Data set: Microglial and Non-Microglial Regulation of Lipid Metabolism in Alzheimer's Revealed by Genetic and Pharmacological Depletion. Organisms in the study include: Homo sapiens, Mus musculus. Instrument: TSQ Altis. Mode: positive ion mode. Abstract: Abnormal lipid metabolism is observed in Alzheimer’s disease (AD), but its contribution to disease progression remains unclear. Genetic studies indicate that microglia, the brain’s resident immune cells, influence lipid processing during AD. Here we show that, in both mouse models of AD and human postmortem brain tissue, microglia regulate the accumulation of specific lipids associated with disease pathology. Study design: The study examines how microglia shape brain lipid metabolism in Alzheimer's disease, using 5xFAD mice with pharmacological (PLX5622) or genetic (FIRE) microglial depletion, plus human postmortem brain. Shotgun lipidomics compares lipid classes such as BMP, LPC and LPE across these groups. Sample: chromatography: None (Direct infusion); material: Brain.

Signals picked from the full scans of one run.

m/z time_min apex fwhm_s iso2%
888.2 0.35 5.2e5 4 -
829.0 0.35 5.2e5 7 -
956.0 0.35 4.5e5 5 -
964.2 0.35 4.2e5 5 -
937.1 0.35 4.0e5 6 -
990.4 0.36 4.3e5 22 -
951.2 0.36 3.6e5 4 -
891.1 0.37 4.0e5 3 -
980.9 0.38 5.2e5 4 -
903.7 0.38 4.2e5 4 -
893.2 0.38 4.1e5 8 -
864.0 0.39 4.0e5 4 -
584.2 0.40 1.9e6 24 -
847.0 0.40 4.5e5 3 -
843.2 0.41 5.5e5 6 -
933.7 0.41 4.2e5 18 -
981.3 0.41 3.8e5 3 -
977.5 0.41 3.6e5 17 -
898.6 0.42 1.3e6 3 -
900.8 0.42 6.1e5 4 -
837.7 0.42 6.0e5 8 -
863.1 0.42 4.9e5 5 -
581.0 0.43 6.4e5 6 -
926.8 0.43 4.8e5 5 -
917.4 0.43 4.6e5 8 -
837.0 0.44 7.0e5 5 -
977.8 0.44 4.4e5 13 -
996.4 0.44 3.6e5 3 -
906.8 0.44 7.0e5 15 -
860.5 0.44 4.8e5 29 -
865.2 0.44 4.3e5 3 -
727.5 0.46 7.1e5 29 -
522.8 0.46 7.1e5 4 -
581.6 0.46 5.9e5 3 -
871.5 0.46 5.5e5 20 -
971.6 0.47 5.7e5 23 -
922.6 0.48 7.7e5 6 -
924.6 0.48 7.1e5 11 -
921.8 0.48 5.3e5 9 -
895.0 0.48 5.2e5 4 -
